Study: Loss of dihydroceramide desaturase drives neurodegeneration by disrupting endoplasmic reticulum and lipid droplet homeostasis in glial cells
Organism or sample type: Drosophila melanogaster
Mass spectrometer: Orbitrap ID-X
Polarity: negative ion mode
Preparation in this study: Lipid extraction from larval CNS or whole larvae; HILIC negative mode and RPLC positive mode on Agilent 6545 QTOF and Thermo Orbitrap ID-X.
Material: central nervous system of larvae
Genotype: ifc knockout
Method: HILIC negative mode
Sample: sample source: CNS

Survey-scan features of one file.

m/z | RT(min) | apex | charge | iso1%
127.040 | 0.83 | 8.8e3 | - | -
144.056 | 0.83 | 8.1e3 | - | -
111.020 | 0.83 | 7.9e3 | - | -
159.031 | 0.83 | 7.8e3 | - | -
130.051 | 0.83 | 7.6e3 | - | -
92.025 | 0.86 | 2.4e4 | - | -
237.113 | 0.86 | 2.4e4 | - | -
207.139 | 0.86 | 2.4e4 | - | -
228.043 | 0.86 | 2.1e4 | - | -
169.098 | 0.86 | 2.0e4 | - | -
203.129 | 0.86 | 2.0e4 | - | -
106.041 | 0.86 | 1.9e4 | - | -
285.207 | 0.86 | 1.9e4 | - | -
96.970 | 0.86 | 1.8e4 | - | -
112.052 | 0.86 | 1.5e4 | - | -
143.034 | 0.86 | 1.4e4 | - | -
130.041 | 0.86 | 1.4e4 | - | -
257.139 | 0.86 | 1.3e4 | - | -
126.903 | 0.86 | 1.3e4 | - | -
141.021 | 0.86 | 1.2e4 | - | -
136.943 | 0.86 | 1.2e4 | - | -
271.191 | 0.86 | 1.1e4 | - | -
142.051 | 0.86 | 1.1e4 | - | -
102.020 | 0.86 | 1.0e4 | - | -
122.036 | 0.86 | 9.7e3 | - | -
215.129 | 0.86 | 9.7e3 | - | -
105.046 | 0.86 | 9.4e3 | - | -
125.036 | 0.86 | 9.0e3 | - | -
211.134 | 0.86 | 9.0e3 | - | -
150.056 | 0.86 | 8.7e3 | - | -
106.040 | 0.86 | 8.7e3 | - | -
118.051 | 0.86 | 8.3e3 | - | -
112.004 | 0.86 | 7.9e3 | - | -
148.051 | 0.86 | 7.9e3 | - | -
113.034 | 0.86 | 7.1e3 | - | -
85.004 | 0.86 | 6.2e3 | - | -
77.014 | 0.86 | 6.1e3 | - | -
593.310 | 0.89 | 2.3e4 | - | -
159.066 | 0.89 | 2.0e4 | - | -
211.170 | 0.89 | 2.0e4 | - | -
173.081 | 0.89 | 2.0e4 | - | -
229.145 | 0.89 | 1.8e4 | - | -
112.984 | 0.89 | 1.8e4 | - | -
201.150 | 0.89 | 1.8e4 | - | -
116.071 | 0.89 | 1.4e4 | - | -
199.061 | 0.89 | 1.2e4 | - | -
213.113 | 0.89 | 1.2e4 | - | -
229.108 | 0.89 | 1.1e4 | - | -
103.039 | 0.89 | 9.8e3 | - | -
148.040 | 0.89 | 9.7e3 | - | -
143.071 | 0.89 | 8.3e3 | - | -
185.116 | 0.89 | 6.7e3 | - | -
134.047 | 0.91 | 2.0e4 | - | -
522.284 | 0.91 | 1.8e4 | - | -
149.060 | 0.91 | 1.5e4 | - | -
109.942 | 0.91 | 1.2e4 | - | -
139.051 | 0.91 | 6.2e3 | - | -
129.055 | 0.94 | 2.0e4 | - | -
257.176 | 0.94 | 8.8e3 | - | -
115.075 | 0.97 | 2.3e4 | - | -
159.066 | 0.97 | 2.3e4 | - | -
93.001 | 0.97 | 1.6e4 | - | -
90.010 | 0.97 | 1.3e4 | - | -
217.108 | 0.97 | 1.2e4 | - | -
211.098 | 0.97 | 1.1e4 | - | -
88.004 | 0.97 | 1.1e4 | - | -
149.008 | 1.00 | 1.6e4 | - | -
87.045 | 1.00 | 1.3e4 | - | -
199.061 | 1.00 | 9.6e3 | - | -
120.056 | 1.00 | 7.4e3 | - | -
143.035 | 1.08 | 2.1e4 | - | -
173.044 | 1.08 | 2.1e4 | - | -
131.034 | 1.08 | 1.7e4 | - | -
203.092 | 1.08 | 1.6e4 | - | -
96.977 | 1.08 | 1.5e4 | - | -
82.030 | 1.08 | 1.5e4 | - | -
193.087 | 1.08 | 1.4e4 | - | -
102.056 | 1.08 | 1.3e4 | - | -
73.029 | 1.08 | 1.3e4 | - | -
109.041 | 1.08 | 1.2e4 | - | -
96.009 | 1.08 | 1.2e4 | - | -
74.991 | 1.08 | 1.1e4 | - | -
168.050 | 1.08 | 9.9e3 | - | -
189.077 | 1.08 | 9.1e3 | - | -
84.009 | 1.08 | 9.0e3 | - | -
133.066 | 1.08 | 8.7e3 | - | -
164.072 | 1.08 | 8.6e3 | - | -
108.020 | 1.08 | 8.5e3 | - | -
100.986 | 1.08 | 7.3e3 | - | -
92.025 | 1.11 | 1.5e4 | - | -
116.035 | 1.11 | 1.2e4 | - | -
129.019 | 1.11 | 1.2e4 | - | -
110.025 | 1.11 | 1.0e4 | - | -
125.036 | 1.11 | 9.8e3 | - | -
172.063 | 1.11 | 8.3e3 | - | -
817.544 | 1.13 | 1.4e4 | - | -
112.051 | 1.13 | 1.2e4 | - | -
142.051 | 1.13 | 1.1e4 | - | -
257.140 | 1.13 | 8.5e3 | - | -
187.061 | 1.13 | 7.2e3 | - | -
238.109 | 1.13 | 6.0e3 | - | -
148.052 | 1.13 | 6.0e3 | - | -
162.982 | 1.13 | 5.7e3 | - | -
112.040 | 1.13 | 4.7e3 | - | -
181.052 | 1.13 | 4.6e3 | - | -
111.045 | 1.13 | 4.5e3 | - | -
87.045 | 1.16 | 2.3e4 | - | -
120.057 | 1.16 | 9.4e3 | - | -
170.997 | 1.16 | 5.4e3 | - | -
139.938 | 1.16 | 4.6e3 | - | -
155.046 | 1.16 | 4.4e3 | - | -
123.056 | 1.16 | 3.8e3 | - | -
113.024 | 1.16 | 3.3e3 | - | -
113.036 | 1.19 | 2.0e4 | - | -
106.041 | 1.19 | 1.2e4 | - | -
96.970 | 1.19 | 7.6e3 | - | -
139.051 | 1.19 | 6.3e3 | - | -
217.108 | 1.19 | 6.2e3 | - | -
74.991 | 1.19 | 4.2e3 | - | -
127.051 | 1.19 | 3.8e3 | - | -
136.040 | 1.19 | 3.7e3 | - | -
124.040 | 1.19 | 3.7e3 | - | -
203.057 | 1.19 | 2.0e3 | - | -
157.052 | 1.22 | 2.3e4 | - | -
173.082 | 1.22 | 2.3e4 | - | -
93.001 | 1.22 | 1.6e4 | - | -
237.062 | 1.22 | 1.5e4 | - | -
201.113 | 1.22 | 1.3e4 | - | -
119.035 | 1.22 | 9.8e3 | - | -
133.050 | 1.22 | 9.3e3 | - | -
130.051 | 1.22 | 7.8e3 | - | -
122.025 | 1.22 | 7.7e3 | - | -
231.087 | 1.22 | 7.7e3 | - | -
150.989 | 1.22 | 7.5e3 | - | -
141.030 | 1.22 | 7.3e3 | - | -
102.056 | 1.22 | 7.3e3 | - | -
71.014 | 1.22 | 7.1e3 | - | -
110.976 | 1.22 | 6.7e3 | - | -
156.041 | 1.22 | 6.7e3 | - | -
100.040 | 1.22 | 6.4e3 | - | -
339.200 | 1.22 | 6.3e3 | - | -
297.153 | 1.22 | 4.6e3 | - | -
160.061 | 1.22 | 4.3e3 | - | -
175.061 | 1.22 | 4.3e3 | - | -
156.066 | 1.22 | 4.0e3 | - | -
152.046 | 1.22 | 2.0e3 | - | -
215.056 | 1.25 | 1.6e4 | - | -
229.072 | 1.25 | 9.6e3 | - | -
201.077 | 1.25 | 9.1e3 | - | -
132.030 | 1.25 | 9.1e3 | - | -
161.045 | 1.25 | 7.6e3 | - | -
154.025 | 1.25 | 6.4e3 | - | -
131.046 | 1.25 | 5.9e3 | - | -
111.056 | 1.25 | 5.3e3 | - | -
77.013 | 1.25 | 5.3e3 | - | -
131.061 | 1.25 | 5.2e3 | - | -
146.046 | 1.25 | 4.9e3 | - | -
154.946 | 1.25 | 4.9e3 | - | -
172.957 | 1.25 | 4.9e3 | - | -
194.905 | 1.25 | 4.7e3 | - | -
102.020 | 1.25 | 4.5e3 | - | -
184.061 | 1.25 | 4.1e3 | - | -
144.030 | 1.25 | 2.9e3 | - | -
173.057 | 1.25 | 2.6e3 | - | -
147.030 | 1.28 | 2.1e4 | - | -
205.072 | 1.28 | 1.1e4 | - | -
163.033 | 1.28 | 7.5e3 | - | -
115.002 | 1.28 | 5.8e3 | - | -
165.030 | 1.28 | 3.6e3 | - | -
96.960 | 1.28 | 2.9e3 | - | -
217.021 | 1.28 | 2.7e3 | - | -
82.041 | 1.28 | 2.7e3 | - | -
103.003 | 1.28 | 2.6e3 | - | -
86.025 | 1.28 | 2.4e3 | - | -
123.012 | 1.28 | 1.8e3 | - | -
172.958 | 1.31 | 1.6e4 | - | -
110.976 | 1.31 | 8.5e3 | - | -
100.986 | 1.31 | 5.4e3 | - | -
232.925 | 1.31 | 3.0e3 | - | -
115.051 | 1.31 | 2.8e3 | - | -
94.030 | 1.31 | 2.4e3 | - | -
208.935 | 1.31 | 1.9e3 | - | -
154.947 | 1.34 | 1.8e4 | - | -
306.077 | 1.34 | 4.4e3 | - | -
76.012 | 1.37 | 2.4e4 | - | -
194.906 | 1.37 | 1.7e4 | - | -
131.061 | 1.37 | 8.6e3 | - | -
118.051 | 1.37 | 6.4e3 | - | -
336.899 | 1.37 | 3.7e3 | - | -
81.046 | 1.37 | 3.2e3 | - | -
215.047 | 1.37 | 2.1e3 | - | -
115.051 | 1.40 | 2.6e3 | - | -
79.030 | 1.40 | 2.3e3 | - | -
87.045 | 1.43 | 3.1e3 | - | -
127.051 | 1.43 | 2.8e3 | - | -
82.954 | 1.43 | 2.4e3 | - | -
144.056 | 1.43 | 2.2e3 | - | -
116.072 | 1.46 | 8.0e3 | - | -
77.013 | 1.46 | 7.9e3 | - | -
126.903 | 1.46 | 7.9e3 | - | -
